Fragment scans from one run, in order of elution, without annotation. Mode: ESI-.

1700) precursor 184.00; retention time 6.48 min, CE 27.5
69.01  201, 88.99  559, 93.14  106, 97.03  77, 101.03  93, 108.87  261, 112.91  69, 125.96  82, 139.03  947, 140.28  122, 152.97  134, 154.10  120, 165.00  999, 166.04  176

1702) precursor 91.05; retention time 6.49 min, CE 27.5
59.03  40, 70.86  66, 89.00  44, 90.98  999

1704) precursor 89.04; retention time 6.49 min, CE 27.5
70.94  5, 88.97  999

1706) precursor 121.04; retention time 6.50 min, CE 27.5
76.98  25, 92.89  13, 101.13  11, 120.89  999

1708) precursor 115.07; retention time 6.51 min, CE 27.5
97.00  10, 114.91  999

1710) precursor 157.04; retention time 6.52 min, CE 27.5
95.09  6, 112.24  11, 113.02  86, 127.10  8, 128.00  9, 129.02  29, 139.12  73, 157.17  999

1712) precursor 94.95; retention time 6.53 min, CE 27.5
94.94  999

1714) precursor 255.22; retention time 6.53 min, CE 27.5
153.54  17, 165.35  17, 193.07  15, 211.01  25, 226.07  29, 233.96  19, 235.89  106, 236.90  999, 237.96  61, 241.84  25, 245.14  55, 246.02  152, 246.93  28, 255.15  213

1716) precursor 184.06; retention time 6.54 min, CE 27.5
57.10  88, 58.23  111, 68.89  65, 88.99  539, 97.06  86, 108.87  141, 123.09  89, 128.11  85, 136.87  63, 139.05  999, 139.96  124, 165.01  859, 165.98  102, 167.15  210

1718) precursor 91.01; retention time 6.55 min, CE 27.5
59.01  36, 70.94  80, 88.91  35, 90.88  999

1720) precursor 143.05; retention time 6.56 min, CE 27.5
99.10  36, 101.05  15, 111.03  6, 113.07  12, 114.06  11, 123.06  9, 124.96  40, 143.08  999

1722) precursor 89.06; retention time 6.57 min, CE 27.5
70.90  5, 89.02  999

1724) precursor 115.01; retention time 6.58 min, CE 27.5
71.02  19, 96.90  10, 114.94  999

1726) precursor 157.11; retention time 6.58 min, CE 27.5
70.99  11, 94.95  10, 97.13  7, 111.04  10, 111.87  6, 112.95  48, 114.01  11, 138.82  62, 156.99  999

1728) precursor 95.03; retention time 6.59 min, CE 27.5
65.01  2, 94.83  999

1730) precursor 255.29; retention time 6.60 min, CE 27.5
193.18  33, 211.12  51, 213.17  24, 223.99  20, 225.17  32, 232.88  19, 235.16  15, 235.96  116, 236.94  999, 237.85  30, 246.03  158, 246.99  49, 248.99  22, 255.17  258

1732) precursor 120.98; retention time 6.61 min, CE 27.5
77.10  55, 120.99  999

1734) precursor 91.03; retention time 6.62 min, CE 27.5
59.12  38, 61.07  3, 70.97  91, 75.01  1, 88.95  39, 90.85  999

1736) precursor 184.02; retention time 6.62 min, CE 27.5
69.04  121, 88.96  296, 100.79  100, 109.04  126, 114.98  113, 120.96  119, 125.07  213, 139.06  999, 140.11  94, 141.08  214, 154.90  73, 165.02  826, 166.09  98, 167.12  94

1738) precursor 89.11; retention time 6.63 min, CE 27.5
70.94  7, 88.92  999

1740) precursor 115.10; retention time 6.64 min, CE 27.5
70.92  21, 114.95  999

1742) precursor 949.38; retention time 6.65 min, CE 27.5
860.80  251, 897.13  80, 905.81  104, 908.71  21, 916.39  999, 921.81  320, 922.70  171, 927.93  565

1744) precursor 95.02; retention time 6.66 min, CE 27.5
94.94  999

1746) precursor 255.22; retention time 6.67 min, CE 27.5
183.87  21, 193.07  31, 195.32  26, 196.95  29, 211.16  42, 232.74  69, 236.00  145, 236.95  999, 238.04  44, 240.13  22, 245.04  27, 245.96  98, 246.91  86, 255.06  385

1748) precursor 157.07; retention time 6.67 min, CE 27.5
84.99  5, 99.03  10, 110.80  14, 113.05  104, 114.03  7, 114.84  7, 125.02  6, 126.96  5, 127.94  17, 138.95  42, 157.08  999

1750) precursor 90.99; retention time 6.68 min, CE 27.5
59.02  57, 70.98  83, 88.91  49, 91.01  999

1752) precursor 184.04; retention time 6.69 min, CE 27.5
57.17  86, 89.00  317, 93.08  77, 101.07  173, 109.08  124, 125.09  282, 125.89  77, 139.04  999, 140.09  119, 141.05  159, 153.20  187, 155.05  95, 164.99  500, 165.97  215

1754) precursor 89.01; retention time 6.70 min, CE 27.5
88.21  95, 89.00  999

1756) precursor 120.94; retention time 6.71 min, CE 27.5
77.12  31, 120.94  999

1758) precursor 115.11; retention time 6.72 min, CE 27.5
58.94  14, 86.89  7, 96.87  16, 114.97  999

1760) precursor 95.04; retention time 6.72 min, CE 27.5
94.11  61, 94.91  999

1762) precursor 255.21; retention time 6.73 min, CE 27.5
141.12  20, 181.09  21, 192.32  19, 210.97  53, 212.04  27, 218.50  19, 224.98  29, 227.06  28, 236.01  156, 236.99  999, 238.06  71, 245.68  72, 246.37  123, 255.17  270

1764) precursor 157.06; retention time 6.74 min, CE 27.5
95.09  9, 100.87  26, 110.92  10, 111.96  5, 113.04  64, 128.02  15, 138.35  12, 139.02  66, 139.84  9, 157.15  999

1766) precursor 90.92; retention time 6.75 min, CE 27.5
58.90  52, 70.97  79, 88.91  33, 90.95  999

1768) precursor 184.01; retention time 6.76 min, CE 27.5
89.00  543, 93.05  146, 96.01  78, 96.99  60, 101.02  241, 108.98  89, 111.17  174, 125.12  132, 138.94  780, 140.05  198, 155.03  119, 165.07  999, 166.08  69, 183.93  160

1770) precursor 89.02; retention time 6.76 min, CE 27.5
87.97  132, 88.90  999

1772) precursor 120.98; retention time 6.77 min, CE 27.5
76.93  35, 92.98  10, 120.95  999

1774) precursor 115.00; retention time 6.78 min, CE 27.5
71.10  8, 86.97  10, 97.00  27, 114.99  999

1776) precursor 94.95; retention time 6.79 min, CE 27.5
93.90  86, 94.90  999

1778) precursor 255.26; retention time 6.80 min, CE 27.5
99.11  54, 194.26  67, 210.19  74, 211.09  236, 212.26  70, 226.05  71, 233.97  122, 236.22  391, 236.98  999, 237.95  217, 243.10  83, 245.80  236, 247.06  169, 255.20  529

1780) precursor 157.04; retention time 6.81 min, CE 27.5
100.93  24, 112.94  142, 127.09  11, 128.98  7, 138.15  5, 138.97  54, 157.11  999

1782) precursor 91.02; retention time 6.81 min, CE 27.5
58.94  59, 60.93  7, 70.97  101, 88.99  35, 90.98  999

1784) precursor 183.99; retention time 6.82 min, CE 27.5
69.02  92, 72.89  129, 89.00  693, 93.14  146, 101.08  282, 109.03  219, 111.07  163, 126.03  86, 137.03  105, 139.09  886, 140.16  103, 154.08  177, 155.04  140, 165.06  999

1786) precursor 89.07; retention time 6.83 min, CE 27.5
87.87  102, 88.95  999

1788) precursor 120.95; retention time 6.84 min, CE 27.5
76.93  26, 120.94  999

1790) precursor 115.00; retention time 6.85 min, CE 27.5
70.88  17, 96.98  19, 114.95  999

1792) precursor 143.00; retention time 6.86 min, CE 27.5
80.99  13, 87.01  12, 97.24  16, 98.15  18, 99.06  121, 112.21  12, 114.02  14, 114.87  13, 124.43  18, 125.17  62, 143.05  999

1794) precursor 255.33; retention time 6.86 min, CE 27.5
128.49  22, 135.14  34, 159.85  31, 199.00  31, 210.82  76, 228.10  29, 232.47  43, 233.95  43, 235.97  383, 236.93  999, 238.11  165, 245.96  84, 246.93  177, 255.30  294

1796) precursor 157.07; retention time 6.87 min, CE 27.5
70.97  13, 85.09  7, 94.02  7, 100.96  11, 111.71  25, 112.90  85, 137.97  5, 139.00  58, 140.18  8, 157.10  999

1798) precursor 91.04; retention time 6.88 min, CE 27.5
58.93  78, 70.91  94, 88.94  38, 91.00  999

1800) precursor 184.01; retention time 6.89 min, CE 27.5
88.95  242, 101.22  86, 108.96  185, 122.83  123, 125.06  228, 139.05  959, 140.14  113, 140.90  95, 153.07  169, 154.10  114, 155.09  92, 157.04  111, 165.01  999, 165.99  270

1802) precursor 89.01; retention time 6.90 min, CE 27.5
87.91  71, 88.92  999

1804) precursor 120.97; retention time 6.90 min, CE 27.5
77.06  41, 120.96  999

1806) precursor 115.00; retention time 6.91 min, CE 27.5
58.93  6, 70.83  17, 87.12  10, 97.04  12, 115.02  999

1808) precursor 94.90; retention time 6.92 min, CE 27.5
93.92  76, 94.90  999

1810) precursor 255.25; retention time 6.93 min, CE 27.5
112.73  72, 139.68  39, 198.86  45, 211.18  88, 219.28  42, 232.80  127, 235.84  77, 236.80  999, 237.75  236, 239.29  42, 241.04  135, 246.67  73, 247.85  68, 255.07  659

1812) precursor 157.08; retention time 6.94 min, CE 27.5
101.00  16, 102.05  6, 111.03  23, 112.29  10, 113.19  41, 128.45  30, 137.85  17, 138.98  51, 156.99  999

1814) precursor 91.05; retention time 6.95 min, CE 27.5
58.99  59, 70.93  82, 89.09  38, 90.87  999

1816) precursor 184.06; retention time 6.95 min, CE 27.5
68.86  58, 72.99  88, 89.04  471, 96.86  86, 101.10  89, 108.85  204, 122.87  69, 124.96  78, 139.02  987, 140.21  254, 141.10  257, 155.00  98, 165.06  999, 166.00  143

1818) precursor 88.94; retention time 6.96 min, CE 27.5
88.02  59, 88.94  999

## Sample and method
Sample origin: Rattus norvegicus
Mass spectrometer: Thermo Q Exactive Orbitrap
Material: brain tissue
Method: negative mode, reversed phase C18-PFP
This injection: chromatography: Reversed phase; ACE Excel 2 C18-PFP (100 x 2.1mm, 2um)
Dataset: Cocaine administration and withdrawal
Accession: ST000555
